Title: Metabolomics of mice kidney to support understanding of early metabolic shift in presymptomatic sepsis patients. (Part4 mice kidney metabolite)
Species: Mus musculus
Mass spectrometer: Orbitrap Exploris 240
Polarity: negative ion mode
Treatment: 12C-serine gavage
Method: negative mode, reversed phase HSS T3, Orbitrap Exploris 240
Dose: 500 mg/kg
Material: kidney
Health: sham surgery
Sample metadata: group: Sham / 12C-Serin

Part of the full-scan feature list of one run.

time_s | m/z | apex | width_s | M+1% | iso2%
392 | 363.065 | 1.8e5 | 3 | - | -
392 | 743.911 | 1.6e5 | 3 | 76 | -
392 | 390.002 | 1.3e5 | 3 | - | -
392 | 353.036 | 1.2e5 | 3 | - | -
392 | 389.013 | 1.0e5 | 3 | - | -
392 | 365.065 | 9.4e4 | 3 | - | -
392 | 399.115 | 9.3e4 | 3 | - | -
392 | 843.911 | 8.8e4 | 3 | - | -
392 | 809.894 | 8.7e4 | 3 | 78 | -
392 | 362.057 | 8.6e4 | 3 | - | -
392 | 364.188 | 7.7e4 | 4 | - | -
392 | 671.343 | 7.2e4 | 3 | - | -
392 | 390.170 | 6.4e4 | 3 | - | -
392 | 406.067 | 6.3e4 | 3 | - | -
392 | 421.040 | 5.6e4 | 3 | - | -
392 | 387.166 | 4.6e4 | 3 | - | -
393 | 599.274 | 3.5e5 | 3 | 54 | -
393 | 188.093 | 3.5e5 | 3 | - | -
393 | 785.898 | 2.9e5 | 3 | 99 | -
393 | 358.198 | 2.6e5 | 3 | - | -
393 | 655.416 | 2.3e5 | 3 | - | -
393 | 598.234 | 1.8e5 | 3 | - | -
393 | 489.236 | 1.6e5 | 3 | - | -
393 | 295.112 | 1.4e5 | 3 | - | -
393 | 520.218 | 1.3e5 | 3 | - | -
393 | 547.237 | 9.3e4 | 3 | - | -
393 | 137.024 | 8.4e4 | 3 | - | -
393 | 484.242 | 7.1e4 | 3 | - | -
393 | 543.224 | 5.8e4 | 3 | - | -
393 | 443.251 | 5.3e4 | 3 | - | -
393 | 634.811 | 1.6e5 | 3 | 71 | -
393 | 770.443 | 6.7e4 | 3 | - | -
393 | 403.199 | 6.5e4 | 5 | - | -
394 | 343.199 | 3.1e5 | 3 | 16 | -
394 | 457.192 | 7.9e4 | 3 | - | -
394 | 780.916 | 6.5e4 | 3 | 94 | -
394 | 515.233 | 4.8e4 | 12 | - | -
395 | 444.196 | 3.5e5 | 3 | - | -
395 | 784.818 | 2.0e5 | 3 | 101 | -
395 | 447.074 | 7.6e4 | 3 | - | -
395 | 663.811 | 7.4e4 | 3 | - | -
395 | 430.181 | 1.4e5 | 3 | - | -
395 | 574.383 | 1.2e5 | 3 | - | -
395 | 546.330 | 9.3e4 | 3 | - | -
395 | 422.194 | 9.2e4 | 3 | - | -
396 | 576.239 | 3.1e5 | 3 | 34 | -
396 | 357.164 | 3.0e5 | 3 | 19 | -
396 | 311.159 | 2.3e5 | 3 | - | -
396 | 343.096 | 2.2e5 | 3 | - | -
396 | 368.036 | 1.8e5 | 3 | - | -
396 | 333.068 | 1.5e5 | 3 | - | -
396 | 384.099 | 1.3e5 | 3 | - | -
396 | 342.088 | 1.2e5 | 3 | - | -
396 | 345.096 | 1.2e5 | 3 | - | -
396 | 379.146 | 1.1e5 | 3 | - | -
396 | 386.099 | 1.1e5 | 3 | - | -
396 | 369.044 | 1.0e5 | 3 | - | -
396 | 279.148 | 9.7e4 | 3 | - | -
396 | 370.033 | 9.7e4 | 3 | - | -
396 | 415.220 | 8.7e4 | 4 | - | -
396 | 411.083 | 8.1e4 | 3 | - | -
396 | 375.171 | 8.1e4 | 3 | - | -
396 | 112.988 | 7.1e4 | 8 | - | -
396 | 401.071 | 7.1e4 | 3 | - | -
396 | 372.099 | 6.9e4 | 3 | - | -
396 | 371.041 | 6.5e4 | 3 | - | -
396 | 489.027 | 5.5e4 | 3 | - | -
396 | 328.149 | 5.3e4 | 3 | - | -
396 | 423.144 | 5.3e4 | 3 | - | -
396 | 359.140 | 5.3e4 | 3 | - | -
396 | 456.080 | 5.2e4 | 3 | - | -
396 | 544.372 | 2.9e5 | 3 | - | -
396 | 390.224 | 2.2e5 | 3 | - | -
396 | 413.204 | 2.1e5 | 3 | - | -
396 | 414.186 | 1.6e5 | 3 | - | -
396 | 710.854 | 1.5e5 | 3 | 110 | -
396 | 344.219 | 1.4e5 | 3 | - | -
396 | 530.356 | 1.4e5 | 3 | - | -
396 | 743.358 | 1.3e5 | 3 | - | -
396 | 547.768 | 1.2e5 | 3 | 70 | -
396 | 695.793 | 1.0e5 | 3 | 66 | -
396 | 400.170 | 1.0e5 | 3 | - | -
396 | 456.295 | 9.8e4 | 5 | - | -
396 | 846.751 | 9.6e4 | 3 | 124 | -
396 | 953.498 | 9.1e4 | 2 | 136 | -
396 | 445.230 | 8.6e4 | 3 | - | -
396 | 334.178 | 8.3e4 | 4 | - | -
396 | 531.229 | 5.4e4 | 5 | - | -
396 | 199.181 | 5.0e4 | 3 | - | -
396 | 370.154 | 5.0e4 | 3 | - | -
396 | 631.404 | 4.9e4 | 3 | - | -
397 | 714.880 | 3.3e5 | 3 | 82 | -
397 | 616.313 | 2.2e5 | 3 | - | -
397 | 725.316 | 1.7e5 | 3 | 77 | -
397 | 444.226 | 1.1e5 | 3 | - | -
397 | 485.258 | 9.9e4 | 3 | 40 | -
397 | 615.409 | 7.3e4 | 5 | - | -
397 | 423.203 | 5.7e4 | 8 | - | -
397 | 366.146 | 5.5e4 | 5 | - | -
397 | 448.170 | 4.9e4 | 4 | - | -
398 | 333.113 | 2.4e5 | 3 | - | -
398 | 792.906 | 1.6e5 | 3 | - | -
398 | 916.452 | 1.2e5 | 3 | 78 | -
398 | 501.218 | 1.0e5 | 3 | - | -
398 | 431.251 | 9.9e4 | 3 | - | -
398 | 387.225 | 9.5e4 | 4 | - | -
398 | 189.113 | 8.9e4 | 3 | - | -
398 | 203.092 | 8.7e4 | 3 | - | -
398 | 601.321 | 8.7e4 | 3 | - | -
398 | 409.203 | 8.0e4 | 3 | - | -
398 | 485.223 | 3.5e5 | 3 | 22 | -
398 | 375.131 | 3.4e5 | 3 | - | -
398 | 421.137 | 3.1e5 | 3 | - | -
398 | 705.407 | 2.9e5 | 3 | 36 | -
398 | 407.206 | 2.5e5 | 3 | - | -
398 | 858.385 | 2.5e5 | 3 | 46 | -
398 | 438.127 | 2.2e5 | 3 | - | -
398 | 192.067 | 1.9e5 | 3 | - | -
398 | 783.424 | 1.9e5 | 3 | - | -
398 | 344.165 | 1.7e5 | 3 | - | -
398 | 949.397 | 1.7e5 | 3 | 96 | -
398 | 669.431 | 1.6e5 | 3 | - | -
398 | 732.427 | 1.6e5 | 3 | - | -
398 | 417.235 | 1.5e5 | 3 | - | -
398 | 371.230 | 1.5e5 | 4 | - | -
398 | 373.123 | 1.4e5 | 3 | - | -
398 | 715.436 | 1.3e5 | 3 | - | -
398 | 827.394 | 1.3e5 | 3 | - | -
398 | 434.226 | 1.2e5 | 3 | - | -
398 | 255.089 | 1.1e5 | 3 | - | -
398 | 229.119 | 8.0e4 | 3 | - | -
398 | 539.247 | 6.8e4 | 2 | - | -
398 | 459.246 | 5.0e4 | 3 | - | -
399 | 411.108 | 3.2e5 | 3 | - | -
399 | 357.214 | 1.8e5 | 3 | - | -
399 | 471.207 | 1.1e5 | 3 | - | -
399 | 605.832 | 1.1e5 | 3 | - | -
399 | 413.104 | 1.0e5 | 3 | - | -
399 | 435.225 | 7.4e4 | 4 | - | -
399 | 522.257 | 4.9e4 | 4 | - | -
400 | 357.178 | 2.7e5 | 3 | - | -
400 | 494.224 | 2.6e5 | 3 | - | -
400 | 326.209 | 1.9e5 | 3 | - | -
400 | 279.084 | 1.9e5 | 3 | - | -
400 | 430.181 | 1.8e5 | 4 | - | -
400 | 545.276 | 1.6e5 | 3 | - | -
400 | 314.209 | 1.5e5 | 4 | - | -
400 | 380.230 | 1.3e5 | 4 | - | -
400 | 360.214 | 1.3e5 | 4 | - | -
400 | 350.185 | 1.3e5 | 3 | - | -
400 | 159.066 | 1.2e5 | 4 | - | -
400 | 471.171 | 1.2e5 | 3 | - | -
400 | 416.208 | 1.2e5 | 3 | - | -
400 | 488.273 | 9.0e4 | 3 | - | -
400 | 428.201 | 8.1e4 | 3 | - | -
400 | 456.283 | 2.3e5 | 3 | - | -
400 | 373.188 | 1.6e5 | 3 | - | -
400 | 241.119 | 1.3e5 | 3 | - | -
400 | 769.889 | 7.5e4 | 2 | 89 | -
400 | 443.251 | 6.5e4 | 4 | - | -
400 | 560.367 | 6.4e4 | 3 | - | -
400 | 429.236 | 6.0e4 | 7 | - | -
400 | 391.198 | 4.8e4 | 5 | - | -
401 | 576.239 | 3.3e5 | 2 | - | -
401 | 311.159 | 3.1e5 | 3 | - | -
401 | 343.096 | 3.0e5 | 3 | 12 | 40
401 | 638.279 | 2.8e5 | 3 | 71 | -
401 | 344.183 | 2.2e5 | 3 | - | -
401 | 368.036 | 1.9e5 | 3 | - | -
401 | 333.068 | 1.9e5 | 3 | - | -
401 | 379.146 | 1.7e5 | 5 | - | -
401 | 370.033 | 1.6e5 | 2 | - | -
401 | 392.183 | 1.3e5 | 3 | 28 | -
401 | 386.099 | 1.3e5 | 3 | - | -
401 | 342.088 | 1.3e5 | 3 | - | -
401 | 411.085 | 1.1e5 | 3 | - | -
401 | 558.387 | 1.0e5 | 3 | - | -
401 | 369.044 | 1.0e5 | 3 | - | -
401 | 328.149 | 8.7e4 | 3 | - | -
401 | 754.375 | 7.6e4 | 3 | - | -
401 | 456.081 | 7.5e4 | 3 | - | -
401 | 293.114 | 7.3e4 | 3 | - | -
401 | 875.451 | 6.7e4 | 3 | 103 | -
401 | 376.070 | 5.7e4 | 3 | - | -
402 | 261.125 | 3.1e5 | 3 | - | -
402 | 487.109 | 2.7e5 | 3 | 17 | -
402 | 358.198 | 2.5e5 | 3 | - | -
402 | 409.091 | 2.4e5 | 3 | - | -
402 | 373.115 | 1.5e5 | 3 | - | -
402 | 617.294 | 1.5e5 | 3 | - | -
402 | 436.111 | 1.5e5 | 3 | - | -
402 | 283.084 | 1.4e5 | 3 | - | -
402 | 279.148 | 1.1e5 | 3 | - | -
402 | 112.988 | 1.0e5 | 3 | - | -
402 | 419.121 | 1.0e5 | 3 | - | -
402 | 414.167 | 9.7e4 | 3 | - | -
402 | 170.082 | 9.0e4 | 3 | - | -
402 | 394.199 | 8.4e4 | 3 | - | -
402 | 401.071 | 7.0e4 | 3 | - | -
402 | 572.255 | 7.0e4 | 3 | - | -
402 | 287.179 | 5.7e4 | 3 | - | -
402 | 366.180 | 1.3e5 | 3 | - | -
402 | 334.123 | 1.2e5 | 3 | - | -
402 | 458.262 | 1.2e5 | 3 | - | -
402 | 530.247 | 8.6e4 | 3 | - | -
402 | 393.199 | 8.0e4 | 3 | - | -
402 | 387.225 | 8.0e4 | 4 | - | -
402 | 791.907 | 7.8e4 | 4 | - | -
402 | 572.307 | 5.8e4 | 3 | - | -
402 | 559.259 | 5.4e4 | 3 | - | -
403 | 428.251 | 1.9e5 | 3 | - | -
403 | 521.335 | 1.2e5 | 2 | - | -
403 | 321.155 | 1.2e5 | 3 | - | -
403 | 317.124 | 7.9e4 | 3 | - | -
404 | 404.192 | 3.6e5 | 3 | - | -
404 | 589.795 | 1.5e5 | 3 | - | -
404 | 373.209 | 1.5e5 | 3 | - | -
404 | 676.295 | 1.0e5 | 3 | - | -
404 | 415.220 | 9.1e4 | 5 | - | -
404 | 573.326 | 9.0e4 | 3 | - | -
404 | 613.319 | 6.1e4 | 3 | - | -
404 | 371.230 | 2.8e5 | 3 | - | -
404 | 685.389 | 1.8e5 | 3 | 36 | -
404 | 518.335 | 9.4e4 | 3 | - | -
404 | 405.251 | 8.7e4 | 3 | - | -
404 | 529.212 | 7.4e4 | 3 | - | -
404 | 797.416 | 5.3e4 | 3 | 54 | -
404 | 225.008 | 4.8e4 | 7 | - | -
405 | 259.130 | 2.9e5 | 3 | - | -
405 | 350.172 | 2.3e5 | 3 | - | -
405 | 334.177 | 2.2e5 | 3 | - | -
405 | 364.188 | 1.9e5 | 5 | 25 | -
405 | 492.197 | 1.6e5 | 3 | 22 | -
405 | 414.180 | 1.2e5 | 3 | - | -
405 | 452.238 | 9.2e4 | 3 | - | -
405 | 428.201 | 9.0e4 | 3 | - | -
405 | 424.209 | 8.1e4 | 3 | - | -
405 | 207.012 | 7.6e4 | 3 | - | -
405 | 158.082 | 7.5e4 | 4 | - | -
405 | 384.251 | 6.9e4 | 3 | - | -
405 | 378.203 | 6.0e4 | 4 | - | -
405 | 448.170 | 4.9e4 | 3 | - | -
405 | 442.268 | 4.8e4 | 7 | - | -
406 | 243.135 | 3.4e5 | 3 | - | -
406 | 401.241 | 1.3e5 | 3 | 26 | -
406 | 521.299 | 9.7e4 | 4 | - | -
406 | 687.351 | 8.0e4 | 3 | - | -
406 | 320.161 | 7.9e4 | 3 | - | -
406 | 656.367 | 7.1e4 | 2 | - | -
406 | 357.128 | 6.7e4 | 3 | - | -
406 | 537.187 | 6.4e4 | 3 | - | -
406 | 403.199 | 6.4e4 | 3 | - | -
406 | 563.297 | 5.7e4 | 3 | - | -
406 | 478.212 | 5.3e4 | 4 | - | -
406 | 416.177 | 4.9e4 | 4 | - | -
406 | 412.049 | 3.3e5 | 3 | - | -
406 | 391.149 | 2.4e5 | 3 | - | -
406 | 628.245 | 1.7e5 | 3 | 32 | -
406 | 377.081 | 1.4e5 | 3 | - | -
406 | 550.229 | 1.2e5 | 3 | - | -
406 | 604.299 | 9.9e4 | 4 | - | -
406 | 612.338 | 8.6e4 | 3 | - | -
406 | 474.186 | 7.8e4 | 3 | - | -
406 | 603.336 | 7.4e4 | 2 | - | -
406 | 367.052 | 7.1e4 | 3 | - | -
406 | 389.186 | 6.7e4 | 2 | - | -
406 | 168.989 | 5.6e4 | 5 | - | -
406 | 447.148 | 5.3e4 | 3 | - | -
406 | 420.083 | 5.2e4 | 3 | - | -
406 | 372.214 | 5.1e4 | 3 | - | -
406 | 418.083 | 4.8e4 | 3 | - | -
407 | 533.223 | 1.9e5 | 3 | - | -
407 | 225.113 | 1.6e5 | 3 | - | -
407 | 159.066 | 1.4e5 | 5 | - | -
407 | 600.232 | 1.0e5 | 2 | - | -
407 | 685.425 | 9.6e4 | 3 | - | -
407 | 455.207 | 9.2e4 | 3 | - | -
407 | 115.076 | 8.5e4 | 3 | - | -
407 | 333.008 | 8.5e4 | 3 | - | -
407 | 560.258 | 8.2e4 | 3 | - | -
407 | 577.248 | 8.1e4 | 3 | - | -
407 | 465.235 | 6.9e4 | 3 | - | -
407 | 974.819 | 6.4e4 | 3 | - | -
407 | 677.424 | 5.9e4 | 4 | - | -
407 | 500.237 | 5.7e4 | 4 | - | -
407 | 482.226 | 4.9e4 | 3 | - | -
408 | 399.261 | 1.8e5 | 8 | 19 | -
408 | 762.396 | 1.5e5 | 3 | 79 | -
408 | 344.219 | 1.1e5 | 3 | - | -
408 | 780.888 | 8.9e4 | 3 | 92 | -
408 | 835.469 | 8.3e4 | 3 | - | -
408 | 321.095 | 7.8e4 | 3 | - | -
408 | 457.267 | 5.9e4 | 3 | - | -
408 | 458.212 | 5.6e4 | 3 | - | -
408 | 435.239 | 2.9e5 | 3 | 21 | 29
408 | 445.267 | 1.9e5 | 3 | - | -
408 | 462.257 | 1.5e5 | 3 | 23 | -
408 | 314.172 | 1.3e5 | 3 | - | -
408 | 540.771 | 1.2e5 | 3 | - | -
408 | 506.212 | 7.8e4 | 3 | - | -
408 | 396.211 | 7.6e4 | 3 | - | -
408 | 179.035 | 6.4e4 | 3 | - | -
408 | 390.170 | 4.7e4 | 4 | - | -
409 | 391.220 | 2.4e5 | 3 | - | -
409 | 392.219 | 2.1e5 | 4 | 20 | -
409 | 670.342 | 1.4e5 | 3 | 24 | -
409 | 491.288 | 1.4e5 | 2 | - | -
409 | 378.167 | 1.2e5 | 3 | - | -
409 | 461.089 | 1.1e5 | 3 | - | -
409 | 465.185 | 1.0e5 | 3 | - | -
409 | 485.223 | 8.6e4 | 5 | - | -
409 | 430.160 | 7.1e4 | 2 | - | -
409 | 192.067 | 6.7e4 | 3 | - | -
409 | 407.207 | 6.5e4 | 5 | - | -
409 | 271.065 | 6.2e4 | 3 | - | -
409 | 464.200 | 5.4e4 | 3 | - | -
409 | 483.239 | 4.7e4 | 4 | - | -
410 | 837.458 | 1.2e5 | 3 | 75 | -
410 | 544.262 | 9.3e4 | 3 | - | -
410 | 557.295 | 9.0e4 | 2 | - | -
410 | 503.251 | 8.7e4 | 4 | - | -
410 | 816.906 | 6.2e4 | 3 | - | -
410 | 606.387 | 2.5e5 | 3 | 40 | -
410 | 330.204 | 2.4e5 | 3 | - | -
410 | 428.202 | 2.1e5 | 3 | - | -
410 | 592.372 | 1.9e5 | 2 | - | -
410 | 903.495 | 1.3e5 | 2 | 101 | -
410 | 545.226 | 1.1e5 | 3 | - | -
410 | 236.979 | 7.2e4 | 5 | - | -
410 | 594.330 | 6.8e4 | 3 | - | -
410 | 331.036 | 6.7e4 | 3 | - | -
410 | 377.041 | 6.5e4 | 2 | - | -
410 | 171.103 | 5.6e4 | 3 | - | -
410 | 605.302 | 5.4e4 | 4 | - | -
410 | 431.234 | 5.0e4 | 3 | - | -
410 | 350.185 | 4.7e4 | 4 | - | -
411 | 300.193 | 3.5e5 | 3 | 14 | -
411 | 412.049 | 3.4e5 | 5 | 20 | 36
411 | 204.070 | 3.3e5 | 3 | - | -
411 | 391.149 | 2.5e5 | 4 | - | -
411 | 646.349 | 1.7e5 | 3 | 82 | -
411 | 472.268 | 1.6e5 | 3 | - | -
411 | 230.140 | 1.5e5 | 3 | - | -
411 | 345.143 | 1.5e5 | 4 | - | -
411 | 396.160 | 1.4e5 | 3 | - | -
411 | 499.239 | 1.4e5 | 3 | - | -
411 | 578.356 | 1.3e5 | 3 | - | -
411 | 377.081 | 1.3e5 | 5 | - | -
411 | 515.234 | 1.1e5 | 4 | 22 | -
411 | 385.246 | 1.1e5 | 3 | - | -
411 | 380.165 | 1.0e5 | 3 | - | -
411 | 663.409 | 9.9e4 | 2 | - | -
411 | 313.132 | 9.4e4 | 3 | - | -
411 | 421.222 | 9.2e4 | 5 | - | -
411 | 402.020 | 8.8e4 | 6 | - | -
411 | 247.119 | 8.2e4 | 3 | - | -
411 | 379.081 | 8.0e4 | 4 | - | -
411 | 406.084 | 6.7e4 | 3 | - | -
411 | 467.211 | 5.7e4 | 3 | - | -
411 | 208.061 | 5.6e4 | 3 | - | -
411 | 387.225 | 5.6e4 | 4 | - | -
411 | 472.228 | 5.6e4 | 5 | - | -
411 | 184.098 | 5.4e4 | 2 | - | -
411 | 571.292 | 5.0e4 | 3 | - | -
411 | 543.315 | 4.9e4 | 5 | - | -
411 | 404.017 | 4.9e4 | 3 | - | -
411 | 420.083 | 4.8e4 | 4 | - | -
411 | 448.241 | 4.7e4 | 3 | - | -
412 | 401.241 | 2.3e5 | 3 | - | -
412 | 665.837 | 9.3e4 | 3 | - | -
412 | 431.251 | 5.9e4 | 4 | - | -
412 | 437.217 | 5.8e4 | 5 | - | -
412 | 533.294 | 3.4e5 | 3 | - | -
412 | 748.462 | 2.6e5 | 3 | - | -
412 | 529.281 | 2.2e5 | 3 | - | -
412 | 415.256 | 2.0e5 | 3 | 28 | -
412 | 516.268 | 1.8e5 | 3 | - | -
412 | 340.224 | 1.5e5 | 3 | - | -
412 | 413.131 | 1.0e5 | 5 | - | -
412 | 429.236 | 9.7e4 | 5 | - | -
412 | 529.249 | 8.9e4 | 6 | 30 | -
412 | 451.233 | 7.3e4 | 6 | - | -
412 | 394.198 | 7.1e4 | 4 | - | -
412 | 384.170 | 6.2e4 | 3 | - | -
412 | 443.251 | 5.4e4 | 3 | - | -
412 | 588.341 | 5.2e4 | 3 | - | -
412 | 682.368 | 4.9e4 | 3 | - | -
412 | 362.133 | 4.7e4 | 4 | - | -
413 | 584.236 | 1.7e5 | 3 | 33 | -
413 | 172.098 | 1.5e5 | 3 | - | -
413 | 217.108 | 9.3e4 | 3 | - | -
413 | 131.071 | 7.6e4 | 8 | - | -
413 | 545.276 | 7.6e4 | 3 | - | -
413 | 672.809 | 7.5e4 | 3 | - | -
413 | 525.255 | 5.8e4 | 3 | - | -
413 | 167.035 | 5.4e4 | 3 | - | -
413 | 403.199 | 4.8e4 | 3 | - | -
413 | 447.242 | 4.7e4 | 5 | - | -
414 | 357.214 | 3.3e5 | 5 | 16 | -
414 | 371.230 | 2.5e5 | 5 | - | -
